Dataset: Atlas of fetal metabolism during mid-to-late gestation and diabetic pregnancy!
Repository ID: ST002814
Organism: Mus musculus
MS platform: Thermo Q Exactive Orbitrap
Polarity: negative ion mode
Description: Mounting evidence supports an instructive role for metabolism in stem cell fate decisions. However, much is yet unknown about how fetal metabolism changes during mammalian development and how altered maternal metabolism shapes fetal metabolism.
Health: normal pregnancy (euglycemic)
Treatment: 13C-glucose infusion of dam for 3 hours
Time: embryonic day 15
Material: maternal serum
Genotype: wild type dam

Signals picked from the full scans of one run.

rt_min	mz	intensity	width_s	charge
20.04	432.8569	2.2e4	128	-
20.04	418.8446	1.8e4	29	-
20.04	368.8659	1.8e4	114	-
20.04	535.7989	1.5e4	71	-
20.04	606.7856	1.4e4	46	-
20.04	318.9212	1.3e4	46	-
20.10	449.8318	2.7e4	82	-
20.10	318.8866	2.3e4	96	-
20.10	237.9311	1.9e4	135	-
20.16	162.9588	2.6e5	128	-
20.16	391.8644	1.9e4	71	-
20.16	370.8712	1.8e4	103	-
20.16	359.8689	1.7e4	168	-
20.16	246.9413	1.7e4	74	-
20.21	388.8655	5.9e4	164	-
20.21	312.0100	4.1e4	146	-
20.21	100.9960	3.5e4	18	-
20.21	224.9146	3.4e4	139	-
20.21	437.8224	3.2e4	139	-
20.21	182.9737	2.9e4	121	-
20.21	450.8281	2.5e4	153	-
20.21	264.9074	2.4e4	135	-
20.21	556.7916	2.3e4	117	-
20.21	469.8218	2.0e4	60	-
20.21	422.8425	1.8e4	110	-
20.21	543.7863	1.7e4	121	-
20.21	452.8164	1.7e4	132	-
20.21	335.8808	1.6e4	78	-
20.21	488.8248	1.5e4	114	-
20.21	662.7551	1.5e4	53	-
20.21	440.8838	1.5e4	53	-
20.21	356.3735	1.4e4	39	-
20.21	452.8339	1.4e4	42	-
20.28	355.8710	1.2e5	60	1
20.28	562.7967	5.4e4	67	-
20.28	840.6964	4.5e4	53	-
20.28	378.8844	3.3e4	64	-
20.28	268.9234	3.1e4	114	-
20.28	429.8351	3.0e4	103	-
20.28	432.8362	2.8e4	67	-
20.28	493.8071	2.6e4	67	-
20.28	356.9027	2.6e4	53	-
20.28	433.8339	2.4e4	142	-
20.28	100.9871	2.1e4	42	-
20.28	351.8719	2.1e4	174	-
20.28	510.8024	2.0e4	186	-
20.28	460.8392	1.9e4	121	-
20.28	946.6590	1.7e4	35	-
20.28	560.7998	1.6e4	67	-
20.28	407.8552	1.5e4	78	-
20.28	567.7984	1.5e4	18	-
20.28	122.9808	1.4e4	63	-
20.28	684.7342	1.3e4	32	-
20.33	347.8843	9.7e4	46	-
20.33	506.8298	9.2e4	60	-
20.33	375.8676	9.0e4	53	-
20.33	367.8804	7.3e4	42	-
20.33	332.8998	7.1e4	110	-
20.33	500.8223	6.7e4	89	-
20.33	612.7941	5.6e4	49	-
20.33	438.8633	4.7e4	74	-
20.33	381.8706	3.9e4	60	-
20.33	277.9236	3.7e4	85	-
20.33	366.8867	3.6e4	110	-
20.33	734.7322	3.1e4	56	-
20.33	494.8294	3.0e4	96	-
20.33	482.8190	2.9e4	85	-
20.33	292.9075	2.9e4	135	-
20.33	478.8555	2.1e4	67	-
20.33	421.8484	2.0e4	71	-
20.33	260.9229	2.0e4	167	-
20.33	425.8473	2.0e4	53	-
20.33	962.6333	1.8e4	60	-
20.33	346.8700	1.7e4	110	-
20.33	373.8831	1.6e4	74	-
20.33	326.8741	1.5e4	103	-
20.33	343.8950	1.3e4	46	-
20.39	312.9131	2.2e5	103	-
20.39	440.8585	1.4e5	64	-
20.39	522.8038	1.3e5	96	-
20.39	272.9208	1.2e5	128	-
20.39	408.8532	1.0e5	67	1
20.39	628.7678	8.1e4	60	-
20.39	363.8580	7.3e4	167	1
20.39	383.8545	4.5e4	78	1
20.39	484.8481	3.7e4	57	-
20.39	546.8226	3.5e4	49	-
20.39	379.8551	3.3e4	85	-
20.39	418.8386	3.2e4	164	-
20.39	485.8198	2.4e4	64	-
20.39	824.7227	2.3e4	42	-
20.39	374.8702	2.1e4	53	-
20.39	656.7484	1.8e4	135	-
20.39	461.8356	1.8e4	31	-
20.39	582.7772	1.7e4	121	-
20.39	640.7745	1.7e4	67	-
20.39	330.8946	1.7e4	35	-
20.39	521.8056	1.7e4	39	-
20.39	361.8744	1.7e4	64	-
20.39	190.9423	1.6e4	107	-
20.39	240.9488	1.6e4	121	-
20.39	427.8521	1.5e4	39	-
20.39	460.8212	1.5e4	63	-
20.39	320.9014	1.5e4	25	-
20.39	477.8318	1.4e4	31	-
20.39	363.8805	1.4e4	53	-
20.39	434.8536	1.4e4	64	-
20.39	436.8421	1.4e4	53	-
20.39	417.3422	1.3e4	35	-
20.45	456.8328	1.7e5	160	1
20.45	182.9879	1.0e5	31	-
20.45	856.6701	3.7e4	56	-
20.45	101.9793	3.4e4	227	-
20.45	302.8892	1.9e4	96	-
20.45	554.7959	1.8e4	153	-
20.45	210.0792	1.7e4	135	-
20.45	524.8055	1.5e4	71	-
20.45	296.9067	1.4e4	82	-
20.45	532.8160	1.3e4	107	-
20.51	372.8918	7.3e4	92	-
20.51	417.8431	3.4e4	153	-
20.51	371.8678	3.2e4	60	-
20.51	377.9814	3.0e4	117	-
20.51	424.8492	2.6e4	38	-
20.51	182.9398	2.4e4	38	-
20.51	399.8513	2.3e4	88	-
20.51	182.9428	1.9e4	21	-
20.51	425.8272	1.8e4	60	-
20.51	333.8969	1.7e4	28	-
20.51	123.9694	1.5e4	64	-
20.51	534.8104	1.4e4	35	-
20.51	417.9737	1.3e4	110	-
20.56	306.9205	4.5e4	103	-
20.56	182.9798	3.1e4	49	-
20.56	389.8578	2.9e4	74	-
20.56	295.9055	2.5e4	74	-
20.56	338.8825	2.2e4	67	-
20.56	101.0116	2.0e4	60	-
20.56	583.7730	2.0e4	35	-
20.56	529.7934	1.8e4	53	-
20.56	468.8241	1.5e4	56	-
20.56	575.7858	1.5e4	46	-
20.56	474.8051	1.4e4	49	-
20.56	330.8789	1.3e4	106	-
20.63	182.8966	1.1e5	63	-
20.63	454.8375	5.4e4	160	-
20.63	184.8925	3.6e4	113	-
20.63	100.9729	3.5e4	60	-
20.63	100.9875	1.8e4	31	-
20.63	550.7847	1.8e4	160	-
20.63	406.8792	1.7e4	85	-
20.63	122.9511	1.3e4	117	-
20.68	504.7996	1.7e4	150	-
20.68	178.9615	1.3e4	160	-
20.68	483.8126	1.2e4	25	-
20.74	184.9522	2.8e4	217	-
20.74	440.8248	2.6e4	167	-
20.74	184.9528	2.5e4	60	-
20.74	486.8178	1.4e4	46	-
20.80	74.0232	2.3e4	341	-
20.80	472.8324	1.5e4	42	-
20.80	422.8536	1.3e4	39	-
20.86	404.8386	3.2e4	207	-
20.86	672.7231	1.3e4	31	-
20.86	638.7341	1.2e4	39	-
20.92	598.7521	1.3e4	18	-
20.92	566.7589	1.2e4	25	-
20.97	316.8903	2.9e4	199	-
20.97	393.9550	2.2e4	71	-
20.97	450.7858	1.7e4	46	-
20.97	564.7650	1.6e4	50	-
20.97	504.7545	1.5e4	35	-
20.97	269.8791	1.3e4	46	-
21.04	476.8135	2.3e4	237	-
21.04	482.7758	1.9e4	32	-
21.10	304.8684	1.2e5	60	-
21.10	448.7879	9.3e4	49	-
21.10	262.8769	5.0e4	53	-
21.10	388.8504	3.8e4	56	-
21.10	344.8607	2.4e4	56	-
21.10	327.9837	2.4e4	143	-
21.10	384.8143	2.0e4	42	-
21.10	460.7948	1.5e4	56	-
21.10	442.8070	1.4e4	32	-
21.10	440.8016	1.2e4	42	-
21.15	260.8788	3.5e5	60	-
21.15	382.8166	1.0e5	46	-
21.15	464.7613	4.2e4	42	-
21.15	298.8756	3.5e4	50	-
21.15	426.8058	3.4e4	42	-
21.15	364.8468	2.8e4	53	-
21.15	480.7824	2.5e4	42	-
21.15	358.8454	2.3e4	98	-
21.15	514.7693	2.2e4	53	-
21.15	332.8652	2.0e4	67	-
21.15	548.7442	1.9e4	35	-
21.15	570.7250	1.7e4	46	-
21.15	453.7970	1.4e4	64	-
21.15	116.9914	1.4e4	64	-
21.21	342.8240	1.4e5	46	-
